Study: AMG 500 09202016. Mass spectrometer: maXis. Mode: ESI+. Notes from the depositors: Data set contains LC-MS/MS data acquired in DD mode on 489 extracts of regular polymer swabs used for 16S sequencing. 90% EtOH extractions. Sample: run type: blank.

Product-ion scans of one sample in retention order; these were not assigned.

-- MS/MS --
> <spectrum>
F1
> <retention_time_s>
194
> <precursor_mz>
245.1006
124.0873: 8.9
176.9915: 7.1
184.1534: 7.1
226.1785: 13.5
226.2168: 14.2
245.0982: 100.0

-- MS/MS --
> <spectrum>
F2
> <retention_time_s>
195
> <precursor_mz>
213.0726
84.9615: 6.2
107.0864: 7.4
149.9380: 8.3
166.9506: 3.7
179.1416: 5.2
195.1188: 16.3
213.0717: 100.0

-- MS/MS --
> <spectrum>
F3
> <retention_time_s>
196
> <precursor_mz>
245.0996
100.0749: 14.9
226.2097: 17.0
227.2034: 12.4
243.2844: 27.7
245.1020: 100.0

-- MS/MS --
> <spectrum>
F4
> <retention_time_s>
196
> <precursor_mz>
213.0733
89.0573: 1.7
90.0662: 2.4
122.1016: 3.3
131.9301: 2.9
133.0843: 6.1
148.0320: 2.4
149.1364: 2.8
162.9009: 3.3
166.9143: 1.9
168.9952: 2.5
173.0199: 2.4
177.1155: 8.3
195.1201: 14.8
213.0732: 100.0

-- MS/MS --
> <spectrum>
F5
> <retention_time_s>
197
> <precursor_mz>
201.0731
87.0301: 9.1
110.1041: 5.1
124.9428: 5.1
141.0912: 3.8
156.9796: 7.4
159.1419: 4.9
183.1317: 5.6
201.0734: 100.0

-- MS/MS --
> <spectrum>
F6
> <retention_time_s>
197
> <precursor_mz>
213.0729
87.0468: 6.7
89.0623: 12.2
107.0692: 9.0
111.1170: 5.0
116.9906: 6.4
123.0002: 7.9
195.1186: 3.4
213.0746: 100.0

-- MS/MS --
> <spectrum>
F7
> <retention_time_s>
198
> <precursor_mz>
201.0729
114.9687: 2.7
115.9805: 3.9
143.0117: 2.5
145.9417: 2.7
146.9613: 6.1
153.0878: 2.5
155.9758: 3.3
156.9824: 3.7
176.9743: 11.1
177.9542: 2.6
183.1383: 2.6
184.1308: 5.6
201.0725: 100.0

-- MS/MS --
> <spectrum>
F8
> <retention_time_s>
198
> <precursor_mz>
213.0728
89.0578: 5.8
95.0847: 6.9
97.0641: 3.7
133.0882: 11.0
137.1312: 6.3
151.0992: 5.0
160.1277: 7.6
177.0910: 6.7
195.1220: 35.9
195.2506: 4.3
196.1260: 5.6
213.0721: 100.0

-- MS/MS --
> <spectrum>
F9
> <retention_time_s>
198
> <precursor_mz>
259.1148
121.0919: 3.7
145.9980: 5.2
158.9089: 4.7
189.1013: 4.4
194.1512: 5.0
199.1072: 2.1
199.1704: 1.5
230.2481: 7.2
235.8969: 4.6
259.1132: 100.0

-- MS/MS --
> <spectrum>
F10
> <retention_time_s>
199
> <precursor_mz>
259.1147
184.9896: 3.5
198.1044: 2.7
201.0653: 2.8
213.0651: 2.3
222.0191: 2.5
257.0984: 2.2
259.1151: 100.0

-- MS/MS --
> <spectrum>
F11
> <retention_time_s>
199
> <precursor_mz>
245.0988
83.0873: 7.0
119.0861: 7.4
155.0658: 7.7
163.1445: 10.1
196.1057: 8.4
243.2117: 3.4
243.2823: 4.6
245.0990: 100.0

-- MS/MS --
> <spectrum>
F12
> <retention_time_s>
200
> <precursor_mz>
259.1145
83.0856: 4.1
115.1030: 3.6
157.1240: 4.2
199.1790: 4.6
224.2095: 6.6
248.9411: 3.5
252.7275: 3.3
259.1154: 100.0

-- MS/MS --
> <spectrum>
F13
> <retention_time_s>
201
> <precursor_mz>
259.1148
101.0630: 4.3
123.1156: 3.5
155.0816: 3.7
162.0735: 3.6
208.8824: 3.1
240.1931: 2.5
259.1145: 100.0

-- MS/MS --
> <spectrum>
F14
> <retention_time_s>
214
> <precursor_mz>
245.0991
93.0445: 6.3
126.0397: 6.5
149.0581: 7.4
187.0591: 4.5
194.8672: 7.4
203.1091: 5.4
213.9856: 8.2
226.1858: 7.8
229.1330: 4.8
243.2811: 5.2
245.0988: 100.0

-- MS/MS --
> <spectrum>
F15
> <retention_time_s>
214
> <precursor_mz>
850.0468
183.9534: 4.2
245.9401: 10.6
246.9240: 4.8
248.9220: 4.9
431.9584: 7.6
451.9482: 4.4
543.9648: 6.4
563.9745: 4.0
655.9870: 3.5
675.9788: 18.7
695.9899: 3.9
807.9995: 100.0
809.0080: 17.2
810.0098: 4.7

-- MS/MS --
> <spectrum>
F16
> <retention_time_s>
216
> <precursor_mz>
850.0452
243.9429: 2.5
245.9376: 7.5
246.9185: 7.3
266.9297: 2.3
269.9297: 4.0
299.9268: 3.5
319.9356: 2.4
359.9460: 2.4
451.9529: 2.5
563.9747: 4.4
675.9797: 10.8
808.0004: 100.0
809.0028: 17.2
850.0480: 15.2

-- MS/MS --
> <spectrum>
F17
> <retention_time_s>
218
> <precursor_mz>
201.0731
114.0906: 7.0
115.0343: 3.6
133.9753: 8.1
138.9256: 7.8
141.9318: 6.2
153.9548: 8.6
158.9649: 6.2
165.1608: 7.0
182.9655: 4.2
201.0697: 100.0

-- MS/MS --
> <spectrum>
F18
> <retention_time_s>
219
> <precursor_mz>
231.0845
94.0746: 10.4
138.1368: 12.2
149.1360: 8.1
207.0248: 5.8
231.0834: 100.0

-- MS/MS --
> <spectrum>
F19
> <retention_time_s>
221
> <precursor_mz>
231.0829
123.1144: 5.7
144.0741: 6.5
147.9554: 9.9
178.9944: 16.1
184.9598: 9.9
212.1628: 9.1
231.0819: 100.0

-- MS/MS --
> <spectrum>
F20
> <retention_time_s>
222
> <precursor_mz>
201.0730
87.0308: 6.6
115.9591: 5.2
135.9450: 3.8
136.8671: 8.7
156.9780: 7.2
158.9546: 3.2
176.9686: 4.2
182.9996: 5.2
199.0600: 5.4
201.0727: 100.0

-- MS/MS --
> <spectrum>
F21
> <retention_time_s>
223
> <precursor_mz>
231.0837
190.9095: 11.3
231.0854: 100.0

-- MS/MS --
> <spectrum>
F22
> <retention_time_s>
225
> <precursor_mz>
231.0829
85.0311: 12.5
135.1116: 8.5
157.1212: 8.9
173.0819: 10.5
184.0377: 13.1
184.9282: 13.1
211.9878: 4.9
231.0833: 100.0

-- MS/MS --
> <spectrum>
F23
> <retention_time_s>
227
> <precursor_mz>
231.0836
141.9725: 7.5
171.1411: 6.9
185.0398: 10.3
224.9440: 11.5
231.0817: 100.0

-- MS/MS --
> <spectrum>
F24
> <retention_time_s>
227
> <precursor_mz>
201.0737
123.1033: 6.1
125.1131: 2.5
132.9580: 5.4
155.9715: 6.3
156.9805: 2.5
157.0750: 7.2
159.1331: 5.2
163.1299: 5.5
176.9610: 3.4
177.1264: 5.0
178.9513: 6.4
182.9586: 5.7
183.0033: 5.9
201.0719: 100.0

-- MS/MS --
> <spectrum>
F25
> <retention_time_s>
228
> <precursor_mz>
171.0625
148.0206: 1.2
157.1854: 0.7
169.2152: 1.3
171.0620: 100.0

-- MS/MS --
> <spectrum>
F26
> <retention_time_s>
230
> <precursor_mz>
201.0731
86.0244: 4.8
109.1009: 4.1
156.9854: 3.1
161.9553: 4.7
166.0795: 6.9
176.9664: 5.0
177.9607: 9.5
201.0724: 100.0

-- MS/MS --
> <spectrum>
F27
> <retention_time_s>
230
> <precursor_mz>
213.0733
89.0571: 8.1
107.0826: 8.8
111.0781: 3.3
133.0828: 8.8
134.0808: 6.3
156.1367: 3.8
159.9836: 7.8
177.1077: 7.3
195.1205: 37.8
213.0730: 100.0

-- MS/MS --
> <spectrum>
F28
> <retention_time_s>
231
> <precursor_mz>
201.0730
94.0721: 8.1
130.9407: 7.4
141.0333: 6.3
176.9674: 10.9
177.9599: 8.4
201.0733: 100.0

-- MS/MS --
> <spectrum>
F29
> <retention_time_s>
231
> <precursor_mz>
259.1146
104.1065: 5.9
132.0796: 4.4
202.1118: 4.8
230.2388: 4.3
237.8732: 3.5
240.2678: 8.3
259.1136: 100.0

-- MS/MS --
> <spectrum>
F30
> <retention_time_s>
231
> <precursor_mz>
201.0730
87.0318: 2.7
88.0775: 7.5
119.0860: 5.6
132.9538: 6.5
153.9576: 3.6
156.9821: 9.6
176.9679: 14.2
177.9559: 6.1
182.9555: 2.5
183.1844: 5.0
201.0731: 100.0

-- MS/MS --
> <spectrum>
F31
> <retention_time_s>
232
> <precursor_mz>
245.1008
147.1239: 8.5
160.9712: 9.3
245.0997: 100.0

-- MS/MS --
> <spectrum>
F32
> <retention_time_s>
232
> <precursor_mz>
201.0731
87.0317: 21.9
114.9464: 5.3
128.9460: 5.4
137.9685: 5.3
156.9833: 4.3
158.9606: 5.8
174.1853: 7.3
174.9843: 5.4
176.0960: 6.6
176.9714: 4.5
178.9602: 7.7
197.1266: 5.8
198.0081: 6.4
201.0727: 100.0

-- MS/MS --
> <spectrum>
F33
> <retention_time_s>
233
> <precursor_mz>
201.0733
97.0681: 4.7
114.9708: 4.7
127.0757: 5.4
146.9611: 8.4
153.9748: 4.9
155.1001: 5.4
157.0654: 6.3
174.8449: 3.0
174.9891: 4.2
178.9863: 4.0
188.1298: 5.9
201.0740: 100.0

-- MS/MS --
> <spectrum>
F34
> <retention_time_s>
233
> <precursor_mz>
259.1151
187.1042: 7.8
240.2733: 4.5
252.9476: 5.0
253.9465: 8.4
259.1118: 100.0

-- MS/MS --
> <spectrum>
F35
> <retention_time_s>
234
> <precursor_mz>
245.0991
109.0991: 9.1
124.0835: 9.1
133.0658: 9.1
183.1797: 13.4
208.0218: 9.1
243.2820: 9.1
245.0970: 100.0

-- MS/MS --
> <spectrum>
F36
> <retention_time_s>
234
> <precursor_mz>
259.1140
85.0994: 5.8
149.1344: 6.1
201.1087: 4.1
206.8925: 3.1
210.9268: 3.4
212.8764: 4.1
219.2144: 3.9
221.0014: 7.1
223.0513: 4.7
225.0699: 3.8
229.9281: 4.7
240.0899: 4.1
257.1013: 4.2
259.1146: 100.0

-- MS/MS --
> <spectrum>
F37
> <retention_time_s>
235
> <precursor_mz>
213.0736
83.0848: 6.1
133.0827: 12.7
149.1381: 2.3
155.1389: 6.2
195.1180: 18.0
195.1794: 4.5
213.0729: 100.0

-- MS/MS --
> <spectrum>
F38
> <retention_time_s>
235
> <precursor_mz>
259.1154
119.0868: 4.3
157.8843: 4.0
186.1270: 4.5
188.1366: 5.9
191.9574: 4.2
199.0509: 4.3
199.0968: 4.2
240.2648: 7.8
259.1140: 100.0

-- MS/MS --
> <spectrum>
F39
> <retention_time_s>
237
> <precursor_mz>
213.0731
85.0649: 6.5
88.0762: 4.6
89.0582: 7.7
109.1017: 11.1
153.1257: 5.6
158.0317: 3.2
160.9860: 3.9
165.0938: 8.0
169.0769: 6.1
195.1210: 10.6
196.1302: 6.5
213.0737: 100.0

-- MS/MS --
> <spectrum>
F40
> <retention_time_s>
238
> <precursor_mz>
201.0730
114.9735: 6.5
141.0926: 5.3
146.9567: 8.8
153.9633: 4.9
155.9712: 5.7
172.8722: 6.2
174.9851: 5.3
177.1502: 3.0
201.0724: 100.0

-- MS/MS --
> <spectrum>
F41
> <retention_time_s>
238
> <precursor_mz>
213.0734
84.9607: 6.5
90.0662: 2.9
110.1025: 7.2
135.0319: 9.9
154.0024: 2.7
154.9415: 3.8
162.0123: 7.6
176.1468: 2.9
195.1368: 4.7
213.0751: 100.0

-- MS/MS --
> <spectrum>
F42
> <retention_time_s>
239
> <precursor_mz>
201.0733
83.0739: 1.5
87.0333: 10.3
132.9578: 2.5
136.1287: 4.1
156.9818: 9.7
159.9414: 2.8
174.9723: 5.3
201.0726: 100.0

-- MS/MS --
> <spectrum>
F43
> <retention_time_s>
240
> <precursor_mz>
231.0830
77.0594: 9.5
87.0436: 16.0
171.0592: 9.5
189.1079: 7.8
203.0749: 12.6
213.1236: 9.0
213.1961: 11.2
231.0841: 100.0

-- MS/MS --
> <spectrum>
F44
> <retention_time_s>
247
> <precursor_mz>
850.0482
212.9184: 4.4
243.9406: 5.7
245.9365: 16.0
246.9269: 7.0
247.9328: 4.9
299.9306: 7.9
319.9338: 7.3
328.9723: 4.1
655.9794: 5.9
675.9783: 13.9
695.9782: 4.7
808.0010: 100.0
809.0059: 20.1
850.0433: 8.4

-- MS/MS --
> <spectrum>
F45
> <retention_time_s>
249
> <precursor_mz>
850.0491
228.9090: 3.8
245.9370: 16.3
246.9221: 6.7
266.9277: 3.7
319.9300: 3.2
543.9641: 4.8
563.9645: 6.7
655.9756: 6.0
675.9802: 13.8
695.9691: 3.3
808.0011: 100.0
809.0026: 19.3
810.0095: 3.5
850.0471: 9.6

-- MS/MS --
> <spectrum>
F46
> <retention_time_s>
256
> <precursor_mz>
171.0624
171.0624: 100.0
171.1354: 2.8
171.1680: 1.9
171.2162: 1.3

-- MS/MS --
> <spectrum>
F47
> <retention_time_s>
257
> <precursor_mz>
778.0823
91.0528: 7.9
236.9691: 7.7
241.9463: 15.6
243.9404: 12.0
297.9304: 10.9
303.1879: 8.2
449.9637: 10.4
541.9615: 9.8
561.9681: 8.2
693.7950: 7.7
693.9890: 100.0
694.9871: 12.4
736.0352: 35.8
737.0394: 13.8

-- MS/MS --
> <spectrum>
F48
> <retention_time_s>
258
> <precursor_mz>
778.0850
180.9689: 7.6
199.1390: 8.4
235.9705: 5.9
241.9435: 11.2
243.9416: 17.8
245.9349: 6.9
337.9409: 10.6
561.9805: 18.2
595.3766: 6.8
693.9890: 100.0
694.9872: 8.1
695.0269: 8.8
736.0325: 21.5
775.3847: 6.3

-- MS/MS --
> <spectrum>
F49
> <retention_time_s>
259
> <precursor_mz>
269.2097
79.0551: 12.1
87.0462: 8.5
98.9811: 12.1
172.0779: 11.7
206.0944: 9.3
211.1672: 8.2
226.1397: 14.2
250.2579: 14.9
269.2082: 100.0

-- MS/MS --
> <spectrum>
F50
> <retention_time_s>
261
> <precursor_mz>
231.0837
124.0879: 10.3
125.9452: 6.8
147.1191: 4.8
149.0917: 7.5
224.9501: 19.8
231.0834: 100.0

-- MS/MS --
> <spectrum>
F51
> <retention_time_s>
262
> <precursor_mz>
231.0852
155.1028: 4.8
213.1483: 8.6
231.0856: 100.0

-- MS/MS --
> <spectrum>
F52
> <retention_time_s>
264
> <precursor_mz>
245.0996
123.1162: 6.9
124.0842: 18.0
148.9787: 10.5
179.9859: 12.6
187.0603: 7.2
211.9271: 8.4
223.0586: 11.4
226.2135: 8.4
245.1010: 100.0

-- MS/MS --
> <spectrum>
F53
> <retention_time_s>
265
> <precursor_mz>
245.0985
202.8962: 7.6
243.2848: 6.5
245.0983: 100.0

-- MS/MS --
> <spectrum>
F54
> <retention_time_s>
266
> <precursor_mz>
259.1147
126.0582: 9.3
139.8491: 2.4
140.8692: 6.3
235.8899: 5.5
240.2653: 5.5
259.1134: 100.0

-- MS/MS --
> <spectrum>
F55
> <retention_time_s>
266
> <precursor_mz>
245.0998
92.9494: 7.8
126.0893: 8.7
149.0787: 7.3
149.1278: 11.2
177.0102: 7.8
184.8933: 7.8
210.9246: 12.3
242.9712: 5.0
245.1000: 100.0

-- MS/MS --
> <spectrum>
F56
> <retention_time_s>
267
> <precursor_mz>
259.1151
110.0289: 10.5
184.9273: 5.8
206.1525: 3.1
214.1047: 4.7
219.2190: 14.1
240.2223: 3.6
257.1003: 9.4
259.1145: 100.0

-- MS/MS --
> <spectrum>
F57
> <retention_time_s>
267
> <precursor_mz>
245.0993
107.0881: 9.2
115.0319: 10.1
150.9747: 11.3
172.9700: 10.4
228.8865: 9.8
238.9115: 13.1
242.7337: 6.2
243.2860: 7.1
245.1004: 100.0

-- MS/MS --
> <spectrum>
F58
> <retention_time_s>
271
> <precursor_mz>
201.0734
81.0734: 5.4
87.0317: 14.6
111.0800: 5.0
134.0739: 2.8
159.0235: 6.3
174.0503: 4.1
176.9716: 7.6
182.9637: 5.0
183.0979: 5.5
192.9969: 2.2
201.0729: 100.0

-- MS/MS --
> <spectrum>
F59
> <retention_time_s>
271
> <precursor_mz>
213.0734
89.0602: 22.2
95.0818: 7.4
125.0941: 12.3
138.1247: 5.2
168.9799: 8.9
172.0977: 15.7
195.1220: 17.5
196.1308: 11.7
213.0707: 100.0

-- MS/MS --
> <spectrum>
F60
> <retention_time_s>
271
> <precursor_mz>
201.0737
81.0703: 9.9
87.0261: 10.2
146.9662: 4.1
156.9781: 9.7
172.1728: 7.3
186.0357: 14.0
201.0741: 100.0

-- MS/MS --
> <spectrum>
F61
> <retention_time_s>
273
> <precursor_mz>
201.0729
114.9687: 2.4
128.9248: 6.3
133.0986: 8.1
154.1338: 6.7
156.9809: 5.1
160.0096: 5.7
175.0016: 6.1
176.9667: 7.9
201.0747: 100.0

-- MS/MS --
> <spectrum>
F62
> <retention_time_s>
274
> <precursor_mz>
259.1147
89.0590: 2.5
135.0750: 3.8
195.9510: 4.9
213.0694: 6.0
230.2449: 3.7
233.9057: 4.2
240.2271: 4.6
251.0544: 4.9
259.1160: 100.0

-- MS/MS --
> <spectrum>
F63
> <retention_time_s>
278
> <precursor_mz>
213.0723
123.1049: 3.4
129.0541: 4.4
153.0541: 5.0
185.1883: 4.1
191.0208: 5.5
194.0242: 3.3
195.1244: 12.2
213.0731: 100.0

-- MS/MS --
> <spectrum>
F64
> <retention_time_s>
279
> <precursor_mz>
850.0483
182.9728: 3.7
227.9239: 3.2
245.9371: 6.1
246.9177: 4.1
268.9252: 2.7
319.9346: 3.4
543.9666: 2.4
563.9734: 4.7
583.9789: 3.5
655.9775: 4.6
675.9805: 10.3
808.0038: 100.0
809.0092: 16.3
850.0511: 8.2

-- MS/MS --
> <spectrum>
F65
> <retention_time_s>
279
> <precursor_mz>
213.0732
89.0625: 6.8
135.1143: 10.3
177.1612: 4.4
183.9210: 11.5
196.9170: 13.3
213.0734: 100.0

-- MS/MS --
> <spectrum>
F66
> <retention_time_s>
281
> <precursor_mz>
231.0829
119.9775: 9.5
140.9832: 7.7
155.0688: 9.2
163.0968: 9.0
202.9028: 12.9
208.8475: 7.4
213.2428: 8.2
227.0241: 9.5
231.0853: 100.0

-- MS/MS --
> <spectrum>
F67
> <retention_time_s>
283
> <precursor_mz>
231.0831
114.0572: 6.3
173.0722: 8.9
189.1142: 6.9
199.1341: 7.9
231.0844: 100.0

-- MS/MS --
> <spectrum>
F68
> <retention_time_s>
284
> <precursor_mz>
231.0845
133.0657: 6.7
147.0844: 8.8
172.0698: 7.2
213.1724: 5.3
229.1332: 5.6
231.0823: 100.0

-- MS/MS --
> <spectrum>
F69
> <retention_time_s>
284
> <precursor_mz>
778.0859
225.9308: 5.1
226.9877: 5.7
243.9375: 6.1
244.9318: 6.8
262.0712: 5.5
297.9342: 5.5
317.9382: 7.7
409.9461: 5.8
449.9510: 11.0
561.9471: 5.6
562.9714: 10.2
693.9881: 100.0
694.9926: 7.8
736.0356: 35.8

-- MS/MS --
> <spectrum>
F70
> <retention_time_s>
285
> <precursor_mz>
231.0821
114.9682: 10.6
170.0532: 8.3
184.8771: 8.6
188.9243: 11.1
189.1151: 9.4
231.0808: 100.0

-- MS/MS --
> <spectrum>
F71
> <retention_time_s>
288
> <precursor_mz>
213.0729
133.0821: 7.3
151.0941: 6.4
153.0908: 7.1
159.0303: 5.6
166.1245: 10.4
177.1667: 7.1
213.0733: 100.0

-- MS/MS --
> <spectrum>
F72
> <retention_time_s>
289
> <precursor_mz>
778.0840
153.0041: 4.8
243.9384: 9.4
245.0092: 5.4
449.9125: 5.1
449.9505: 9.0
541.1572: 5.1
561.9739: 7.9
564.9734: 6.9
661.3786: 4.8
693.9927: 100.0
695.0011: 12.1
736.0347: 40.8
737.0309: 6.3
778.0864: 8.9

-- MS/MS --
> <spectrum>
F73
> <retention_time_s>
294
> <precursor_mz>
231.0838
107.0583: 10.3
164.1219: 11.3
184.2061: 13.1
188.9265: 11.7
189.0985: 9.6
206.9727: 9.6
218.1702: 10.7
231.0828: 100.0

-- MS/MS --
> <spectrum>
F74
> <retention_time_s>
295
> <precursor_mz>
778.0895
155.9807: 12.5
170.9734: 7.5
175.9893: 11.3
243.9392: 23.8
246.9225: 11.9
317.9364: 13.9
409.9453: 7.8
541.9601: 8.4
561.9704: 30.4
579.9813: 9.3
693.9912: 100.0
694.9908: 25.7
736.0313: 42.3
737.0488: 14.5

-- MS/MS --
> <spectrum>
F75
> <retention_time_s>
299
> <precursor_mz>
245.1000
129.9518: 8.5
156.8925: 9.8
202.1557: 4.7
227.1616: 4.1
243.2816: 11.7
245.1006: 100.0

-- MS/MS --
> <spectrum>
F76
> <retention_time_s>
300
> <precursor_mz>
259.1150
83.0853: 3.8
128.0477: 7.5
184.9352: 3.1
193.8720: 5.1
223.0495: 3.5
225.8880: 4.0
230.2428: 4.2
259.1143: 100.0

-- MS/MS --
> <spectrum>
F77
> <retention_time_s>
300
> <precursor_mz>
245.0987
97.0623: 7.0
109.1029: 12.2
171.0794: 7.9
203.9848: 7.9
226.1733: 5.8
234.1415: 4.9
238.9153: 8.5
245.0989: 100.0

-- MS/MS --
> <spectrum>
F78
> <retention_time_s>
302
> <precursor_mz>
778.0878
171.0591: 4.1
216.9088: 4.2
243.9407: 9.0
244.9305: 4.1
245.9392: 6.9
317.9360: 9.7
429.9497: 7.2
511.3364: 4.7
561.9751: 15.3
579.9734: 4.6
693.9191: 8.0
693.9864: 100.0
694.9860: 11.5
736.0456: 16.6

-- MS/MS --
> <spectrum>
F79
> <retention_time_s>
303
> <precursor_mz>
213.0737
127.0880: 7.2
139.1135: 8.4
178.9910: 5.5
182.2126: 9.4
185.0833: 7.7
200.9346: 9.9
209.0972: 10.8
213.0736: 100.0

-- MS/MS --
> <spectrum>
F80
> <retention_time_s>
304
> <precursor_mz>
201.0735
87.0306: 9.0
119.0599: 4.8
155.9749: 14.9
156.9801: 15.2
171.9697: 12.1
172.1701: 11.8
174.0521: 7.9
177.9578: 10.1
182.0423: 7.6
194.9879: 6.8
201.0756: 100.0

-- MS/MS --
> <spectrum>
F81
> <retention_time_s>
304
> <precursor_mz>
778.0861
243.9407: 32.8
244.9273: 6.8
246.9247: 12.1
269.9167: 8.5
315.9511: 9.4
317.9460: 14.6
561.9679: 11.5
599.3894: 7.0
659.4213: 7.1
693.9968: 100.0
694.9901: 10.5
695.9944: 6.8
736.0410: 46.6
737.0736: 7.3

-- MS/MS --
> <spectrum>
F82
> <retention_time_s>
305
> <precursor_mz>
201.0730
131.9529: 7.0
137.9585: 6.8
155.9792: 5.8
159.9645: 5.1
172.1666: 3.3
176.9655: 6.8
201.0722: 100.0

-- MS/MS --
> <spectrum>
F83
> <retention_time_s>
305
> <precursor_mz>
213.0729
83.0824: 5.0
91.0535: 7.3
195.1093: 3.9
196.1286: 7.0
197.1152: 10.3
213.0757: 100.0

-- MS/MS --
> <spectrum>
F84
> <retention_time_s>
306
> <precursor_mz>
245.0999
83.0602: 8.7
171.1024: 6.8
192.9107: 11.5
221.0361: 13.0
227.1892: 10.2
239.9569: 8.4
243.2885: 12.7
245.1011: 100.0

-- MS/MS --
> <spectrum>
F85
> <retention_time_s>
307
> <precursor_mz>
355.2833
93.0359: 8.1
166.0765: 8.8
222.0481: 6.7
261.8902: 6.2
289.1707: 4.3
293.1584: 6.4
296.0233: 10.3
321.1487: 6.2
331.2957: 6.4
353.2845: 7.9
355.2809: 100.0

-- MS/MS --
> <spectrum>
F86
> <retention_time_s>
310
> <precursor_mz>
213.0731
82.0719: 4.9
89.0590: 11.0
195.1279: 11.3
213.0734: 100.0

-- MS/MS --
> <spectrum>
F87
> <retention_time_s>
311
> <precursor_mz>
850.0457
185.9507: 4.4
243.9424: 4.6
245.9357: 11.3
246.9217: 6.3
248.9184: 3.7
299.9283: 3.9
319.9281: 2.6
563.9654: 4.6
675.9732: 6.3
695.9851: 4.1
807.9999: 100.0
809.0042: 15.9
810.0138: 3.4
850.0441: 11.9

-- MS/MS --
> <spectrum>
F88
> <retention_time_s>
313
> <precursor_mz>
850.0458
245.9361: 10.9
247.9296: 3.6
248.9163: 4.6
317.9411: 5.2
319.9281: 3.1
431.9422: 3.6
471.9493: 3.5
543.9597: 3.9
675.9786: 12.3
693.9968: 3.2
695.9951: 3.0
807.9997: 100.0
809.0065: 14.1
850.0468: 19.1

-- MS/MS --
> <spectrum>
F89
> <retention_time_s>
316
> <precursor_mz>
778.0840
188.9659: 4.3
191.8197: 4.7
194.1421: 4.4
233.9782: 5.9
234.9710: 4.6
243.9388: 6.0
282.1997: 4.5
418.7229: 5.5
429.9412: 4.9
579.9828: 6.0
693.9938: 100.0
694.9916: 17.7
736.0460: 22.6
778.0905: 11.6

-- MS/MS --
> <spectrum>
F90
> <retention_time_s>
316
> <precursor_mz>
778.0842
234.9723: 5.7
243.9363: 9.5
244.9225: 6.4
245.9303: 4.7
246.9162: 4.9
297.9335: 10.2
541.9676: 5.1
561.9573: 7.8
579.9908: 5.2
693.9269: 5.6
693.9916: 100.0
694.9830: 15.7
736.0323: 41.2
737.0435: 5.0

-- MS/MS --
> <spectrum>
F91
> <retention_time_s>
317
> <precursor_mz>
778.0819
149.9523: 4.7
201.9627: 4.7
241.9453: 9.7
246.9221: 5.2
297.9228: 5.1
561.9609: 4.1
579.9935: 5.7
588.2568: 4.4
660.4155: 4.1
693.9884: 100.0
694.9847: 16.5
723.5087: 5.4
736.0441: 24.5
737.0471: 7.3
